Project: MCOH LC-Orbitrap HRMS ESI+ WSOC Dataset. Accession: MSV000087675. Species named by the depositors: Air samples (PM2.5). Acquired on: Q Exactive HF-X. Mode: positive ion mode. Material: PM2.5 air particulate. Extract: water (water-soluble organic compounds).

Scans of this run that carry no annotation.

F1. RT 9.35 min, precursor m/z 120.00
-----
60.0445; 999
58.0653; 532
67.0543; 445
91.0593; 389
59.0731; 369
55.0545; 330
79.0589; 319
118.0861; 285
81.0771; 231
65.0386; 180
69.0699; 179
95.0533; 160
100.0789; 141
53.0388; 138
63.9287; 120
55.0181; 119
62.9292; 115
51.0232; 103
95.0897; 98
50.0154; 94
93.0740; 89
96.0486; 89
58.0289; 84
105.0710; 79
105.0458; 78
113.1072; 71
65.9255; 68
56.0497; 68
-----

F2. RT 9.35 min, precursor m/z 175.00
-----
138.1275; 999
81.0771; 988
91.0593; 981
109.0647; 952
63.9287; 902
55.0545; 864
79.0589; 782
95.0533; 770
65.0386; 750
93.0740; 750
97.0680; 725
83.0929; 694
138.9926; 683
56.0497; 649
67.0542; 626
107.0866; 606
95.0897; 593
132.0806; 589
65.9255; 541
118.0861; 533
105.0710; 524
51.0232; 514
109.1010; 503
53.0388; 497
73.0759; 494
62.9291; 473
123.0803; 437
71.0491; 416
-----

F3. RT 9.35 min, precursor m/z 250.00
-----
59.0605; 999
113.0344; 312
244.0924; 299
69.9923; 265
91.0593; 220
200.0662; 203
95.0533; 203
182.0558; 157
65.0386; 151
79.0589; 122
53.0388; 113
115.0541; 113
70.0287; 112
138.1276; 106
196.1693; 105
93.0740; 103
85.0714; 101
55.0545; 96
89.0656; 96
63.9287; 88
109.0647; 87
81.0771; 82
65.9255; 81
99.0473; 80
105.0458; 79
67.0543; 75
77.0408; 73
97.0680; 73
-----

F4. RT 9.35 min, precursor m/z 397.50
-----
89.0657; 999
59.0606; 944
133.0858; 757
177.1120; 174
327.2008; 74
134.0891; 50
349.1829; 47
90.0681; 42
87.0499; 40
91.0593; 33
79.0589; 22
239.1486; 22
283.1747; 19
60.0639; 17
178.1153; 16
131.0698; 16
221.1382; 15
67.0543; 14
115.0541; 14
55.0545; 14
95.0533; 14
195.1226; 14
365.1561; 13
105.0710; 13
128.0619; 12
81.0772; 12
73.0647; 11
328.2047; 11
-----

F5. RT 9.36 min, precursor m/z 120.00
-----
60.0445; 999
58.0653; 545
67.0543; 463
59.0731; 430
91.0593; 364
118.0861; 336
79.0589; 331
55.0545; 325
81.0771; 231
69.0699; 181
65.0386; 178
95.0533; 152
53.0389; 145
55.0181; 145
100.0790; 136
62.9291; 131
63.9287; 117
51.0232; 104
50.0154; 100
105.0458; 96
96.0486; 84
93.0740; 79
65.9255; 78
53.0025; 74
59.0606; 73
95.0897; 72
105.0710; 70
58.0289; 66
-----

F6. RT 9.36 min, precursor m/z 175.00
-----
109.0647; 999
91.0593; 975
81.0771; 965
138.1276; 914
63.9287; 910
55.0545; 865
95.0533; 824
79.0589; 811
93.0740; 708
62.9292; 699
97.0680; 688
65.0387; 678
56.0497; 677
83.0929; 672
67.0543; 656
138.9926; 626
132.0806; 603
107.0866; 592
118.0861; 572
95.0897; 563
105.0710; 544
51.0232; 543
109.1011; 528
65.9256; 519
53.0389; 476
73.0759; 476
71.0491; 429
123.0803; 425
-----

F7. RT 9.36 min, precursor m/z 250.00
-----
59.0605; 999
113.0344; 352
244.0925; 347
69.9923; 282
91.0593; 239
200.0662; 230
95.0533; 205
182.0558; 166
65.0386; 153
79.0589; 134
70.0287; 123
138.1276; 119
53.0388; 118
93.0740; 112
115.0541; 112
196.1693; 111
89.0656; 105
85.0714; 104
55.0545; 99
109.0647; 98
99.0473; 95
63.9287; 89
81.0771; 88
65.9255; 82
67.0543; 81
77.0408; 79
105.0458; 75
107.0866; 74
-----

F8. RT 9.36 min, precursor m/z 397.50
-----
59.0606; 999
89.0657; 721
133.0858; 518
177.1120; 117
327.2007; 45
87.0499; 37
90.0681; 32
91.0593; 31
134.0891; 31
349.1826; 22
60.0639; 21
79.0590; 21
67.0543; 16
95.0533; 15
283.1748; 15
131.0701; 14
105.0710; 14
239.1485; 14
55.0545; 12
77.0408; 12
115.0541; 12
55.0181; 12
221.1379; 11
195.1228; 11
65.0387; 11
-----

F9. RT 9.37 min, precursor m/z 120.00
-----
60.0445; 999
58.0653; 568
67.0543; 475
59.0731; 412
91.0593; 395
79.0589; 340
55.0545; 335
118.0861; 334
81.0771; 245
65.0386; 203
95.0533; 173
69.0699; 170
63.9287; 152
55.0181; 149
53.0389; 143
100.0789; 137
62.9291; 124
50.0154; 107
105.0458; 96
51.0232; 96
65.9255; 88
95.0897; 86
58.0289; 84
96.0486; 83
53.0025; 83
93.0740; 83
59.0606; 77
110.0599; 70
-----

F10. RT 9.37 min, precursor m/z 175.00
-----
109.0647; 999
91.0593; 990
81.0771; 962
138.9925; 895
138.1275; 879
55.0545; 876
63.9287; 782
93.0740; 751
95.0533; 728
65.0386; 722
79.0589; 711
56.0497; 654
97.0680; 648
83.0929; 639
132.0806; 620
67.0543; 599
107.0866; 589
95.0897; 573
62.9291; 569
118.0861; 563
105.0710; 541
109.1011; 508
51.0232; 506
65.9255; 496
53.0388; 492
73.0759; 469
123.0803; 447
69.0699; 402
-----

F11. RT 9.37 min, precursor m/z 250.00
-----
59.0605; 999
113.0344; 339
244.0924; 287
69.9923; 271
91.0593; 224
200.0662; 210
95.0533; 192
182.0558; 166
65.0386; 146
79.0589; 138
70.0287; 121
115.0541; 114
53.0388; 110
93.0740; 99
55.0545; 97
89.0656; 96
138.1275; 90
85.0714; 89
109.0647; 89
63.9287; 88
196.1693; 88
99.0473; 86
65.9255; 84
81.0771; 79
67.0543; 79
105.0458; 79
139.9683; 76
77.0408; 74
-----

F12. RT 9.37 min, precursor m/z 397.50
-----
59.0605; 999
89.0657; 585
133.0857; 435
177.1119; 98
327.2007; 43
87.0499; 37
91.0593; 35
134.0890; 29
90.0681; 26
349.1827; 24
79.0589; 23
60.0639; 23
105.0710; 17
67.0543; 16
95.0533; 16
239.1487; 16
55.0545; 15
283.1747; 14
115.0540; 14
81.0772; 12
128.0619; 12
131.0699; 12
55.0181; 11
93.0740; 11
83.0565; 10
-----

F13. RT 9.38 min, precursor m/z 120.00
-----
60.0445; 999
58.0653; 582
67.0543; 472
59.0731; 442
91.0593; 410
79.0589; 358
118.0861; 344
55.0545; 337
81.0771; 249
65.0386; 231
69.0699; 184
95.0533; 178
55.0181; 156
62.9292; 155
53.0389; 146
100.0790; 142
63.9287; 131
51.0232; 112
96.0486; 101
105.0458; 101
50.0154; 96
53.0025; 96
59.0606; 84
113.1072; 82
58.0289; 82
93.0740; 80
64.9273; 74
105.0710; 71
-----

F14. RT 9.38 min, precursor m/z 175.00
-----
91.0592; 999
81.0771; 933
109.0647; 887
138.9925; 838
55.0545; 794
138.1275; 776
63.9286; 772
95.0533; 761
79.0589; 708
93.0740; 707
62.9291; 691
65.0386; 663
83.0929; 658
67.0542; 651
56.0497; 635
97.0680; 631
107.0866; 615
132.0805; 604
95.0897; 569
118.0860; 545
105.0709; 526
109.1010; 498
51.0232; 471
73.0759; 466
65.9255; 457
53.0388; 451
123.0802; 422
140.9906; 402
-----

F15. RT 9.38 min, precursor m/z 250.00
-----
59.0605; 999
113.0344; 333
244.0924; 313
69.9923; 277
91.0593; 233
200.0662; 219
95.0533; 188
182.0558; 163
65.0386; 147
79.0589; 122
53.0388; 118
70.0287; 116
115.0541; 112
55.0545; 107
93.0740; 101
63.9287; 101
99.0473; 98
138.1276; 94
89.0656; 91
109.0647; 91
85.0714; 87
81.0771; 84
196.1693; 80
67.0543; 79
65.9255; 76
77.0408; 73
105.0458; 73
139.9683; 72
-----

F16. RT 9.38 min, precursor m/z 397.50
-----
59.0605; 999
89.0656; 419
133.0857; 314
177.1119; 75
87.0499; 37
91.0593; 33
327.2007; 29
134.0891; 22
79.0589; 22
60.0639; 20
90.0681; 18
95.0533; 16
67.0543; 16
349.1828; 15
105.0710; 15
115.0541; 14
55.0545; 13
81.0771; 13
131.0701; 11
55.0181; 11
128.0619; 11
65.0387; 11
283.1749; 10
-----

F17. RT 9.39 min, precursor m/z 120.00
-----
60.0446; 999
58.0653; 561
67.0543; 454
59.0731; 434
91.0593; 429
55.0545; 360
79.0589; 355
118.0862; 331
81.0772; 246
65.0387; 219
95.0534; 180
55.0181; 169
69.0699; 161
53.0389; 142
63.9287; 127
100.0790; 122
62.9292; 116
105.0458; 111
51.0233; 106
57.0701; 104
50.0154; 101
93.0740; 89
95.0897; 85
53.0025; 83
69.0335; 80
65.9256; 78
59.0606; 78
96.0487; 76
-----

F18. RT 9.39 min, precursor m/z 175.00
-----
91.0593; 999
109.0647; 846
138.9926; 823
55.0545; 820
81.0772; 812
63.9287; 773
62.9292; 719
79.0589; 707
95.0533; 698
65.0387; 695
93.0740; 691
138.1276; 689
67.0543; 652
97.0680; 626
132.0806; 621
83.0929; 600
95.0897; 558
118.0861; 557
107.0866; 527
109.1011; 526
51.0232; 519
123.0803; 507
56.0497; 501
65.9255; 458
53.0389; 456
105.0710; 455
73.0760; 452
162.1024; 357
-----

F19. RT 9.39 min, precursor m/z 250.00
-----
59.0606; 999
113.0344; 318
244.0925; 300
69.9923; 257
91.0593; 220
200.0662; 207
95.0533; 172
182.0558; 154
65.0387; 149
79.0589; 127
115.0541; 116
70.0287; 112
53.0389; 107
89.0657; 103
99.0473; 99
93.0740; 96
55.0545; 86
63.9287; 83
81.0772; 80
139.9683; 79
85.0715; 78
109.0647; 76
196.1694; 76
138.1276; 75
105.0458; 75
77.0408; 73
123.0803; 72
65.9255; 72
-----

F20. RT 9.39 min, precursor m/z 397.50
-----
59.0606; 999
89.0657; 289
133.0858; 202
177.1119; 47
87.0499; 37
91.0593; 34
60.0639; 23
79.0589; 22
327.2007; 18
105.0710; 16
55.0545; 15
95.0533; 15
67.0543; 15
134.0891; 14
115.0541; 14
55.0181; 13
90.0681; 12
81.0772; 12
131.0699; 11
83.0566; 10
53.0389; 10
-----

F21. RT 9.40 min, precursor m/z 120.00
-----
60.0445; 999
58.0653; 517
67.0543; 400
59.0731; 386
91.0593; 384
79.0589; 323
55.0545; 310
118.0861; 302
81.0771; 214
65.0386; 206
95.0533; 178
55.0181; 156
53.0388; 155
57.0701; 137
63.9287; 126
69.0699; 123
100.0789; 120
50.0154; 102
51.0232; 102
105.0458; 87
62.9291; 86
58.0289; 85
95.0897; 85
96.0486; 84
93.0740; 80
69.0335; 77
105.0709; 72
53.0025; 72
-----

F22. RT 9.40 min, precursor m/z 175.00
-----
91.0593; 999
55.0545; 922
63.9287; 826
81.0771; 821
109.0647; 804
95.0533; 728
67.0543; 696
79.0589; 672
93.0740; 670
65.0386; 657
138.9925; 657
138.1275; 641
62.9291; 633
132.0806; 596
95.0897; 578
97.0680; 574
107.0866; 539
118.0861; 519
123.0803; 512
83.0929; 502
105.0710; 497
56.0497; 493
65.9255; 483
109.1010; 471
51.0232; 469
53.0388; 437
73.0759; 430
89.0445; 370
-----

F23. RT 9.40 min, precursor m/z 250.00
-----
59.0605; 999
113.0344; 308
244.0924; 284
69.9923; 259
91.0593; 222
200.0662; 188
95.0533; 176
182.0558; 159
65.0386; 144
79.0589; 132
53.0388; 121
70.0287; 112
115.0541; 105
93.0740; 103
99.0473; 99
55.0545; 97
63.9287; 90
87.0499; 90
89.0656; 87
81.0771; 81
85.0714; 80
65.9255; 79
77.0408; 79
67.0543; 78
109.0647; 78
105.0458; 75
97.0680; 71
107.0866; 69
-----

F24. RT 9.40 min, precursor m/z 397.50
-----
59.0605; 999
89.0656; 171
133.0857; 121
87.0499; 36
91.0593; 34
177.1119; 28
79.0589; 24
60.0639; 23
95.0533; 18
105.0710; 16
67.0543; 15
55.0545; 15
115.0541; 14
81.0771; 13
55.0181; 13
83.0566; 12
53.0388; 11
128.0619; 11
65.0387; 10
-----

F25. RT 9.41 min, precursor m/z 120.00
-----
60.0445; 999
58.0653; 538
91.0592; 457
59.0731; 444
67.0542; 404
79.0589; 328
118.0861; 314
55.0544; 310
81.0771; 247
65.0386; 221
57.0701; 206
95.0533; 200
55.0181; 164
63.9286; 160
53.0388; 142
100.0789; 140
69.0699; 138
51.0232; 115
62.9291; 112
105.0458; 100
50.0154; 99
95.0897; 93
65.9255; 90
53.0024; 90
93.0740; 89
59.0605; 84
96.0486; 83
80.0542; 79
-----

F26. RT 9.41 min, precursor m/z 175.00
-----
91.0593; 999
63.9287; 915
81.0772; 817
67.0543; 749
55.0545; 740
95.0533; 739
109.0647; 729
79.0589; 719
95.0897; 718
138.9926; 702
65.0386; 699
93.0740; 684
138.1276; 628
97.0680; 626
132.0806; 589
107.0866; 580
83.0929; 579
118.0861; 565
123.0803; 553
51.0232; 539
109.1011; 526
105.0710; 520
65.9255; 494
62.9291; 482
56.0497; 475
53.0388; 449
73.0760; 443
119.0854; 405
-----

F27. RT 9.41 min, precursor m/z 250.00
-----
59.0605; 999
113.0344; 372
244.0924; 348
69.9923; 263
91.0593; 258
200.0662; 246
95.0533; 185
182.0558; 177
65.0386; 162
79.0589; 145
70.0287; 137
53.0388; 129
115.0541; 125
99.0473; 112
93.0740; 111
89.0656; 105
55.0545; 102
77.0408; 90
63.9287; 90
81.0771; 89
105.0458; 87
65.9255; 87
139.9683; 86
109.0647; 86
87.0499; 86
67.0543; 81
107.0866; 80
121.0646; 78
-----

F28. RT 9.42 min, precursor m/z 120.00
-----
60.0445; 999
58.0653; 585
91.0593; 462
59.0731; 404
67.0543; 399
79.0589; 349
55.0545; 333
118.0861; 301
57.0701; 294
81.0771; 248
65.0386; 211
55.0181; 189
95.0533; 186
100.0789; 179
53.0388; 167
63.9287; 155
69.0699; 137
62.9291; 125
51.0232; 121
105.0458; 117
58.0289; 104
50.0154; 103
53.0024; 98
69.0335; 91
65.9255; 87
93.0740; 86
59.0606; 85
96.0486; 85
-----

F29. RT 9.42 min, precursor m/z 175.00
-----
91.0593; 999
81.0771; 868
55.0545; 803
63.9286; 781
67.0542; 777
95.0533; 759
95.0897; 744
65.0386; 730
109.0647; 707
138.9925; 698
79.0589; 696
93.0740; 673
83.0929; 627
132.0805; 625
123.0802; 608
109.1010; 596
107.0866; 584
97.0679; 565
138.1275; 521
118.0861; 511
105.0710; 505
62.9291; 492
51.0232; 487
65.9255; 485
53.0388; 463
56.0497; 440
119.0854; 412
71.0491; 377
-----

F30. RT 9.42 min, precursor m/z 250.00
-----
59.0605; 999
113.0344; 345
244.0924; 326
69.9923; 280
91.0593; 239
200.0662; 231
95.0533; 187
182.0558; 183
65.0386; 163
79.0589; 145
70.0287; 119
115.0541; 119
53.0388; 109
93.0740; 103
99.0473; 102
55.0545; 102
81.0771; 96
89.0656; 93
63.9287; 92
105.0458; 85
107.0866; 84
85.0714; 83
109.0647; 83
65.9255; 81
67.0543; 81
77.0408; 81
97.0680; 79
123.0803; 79
-----
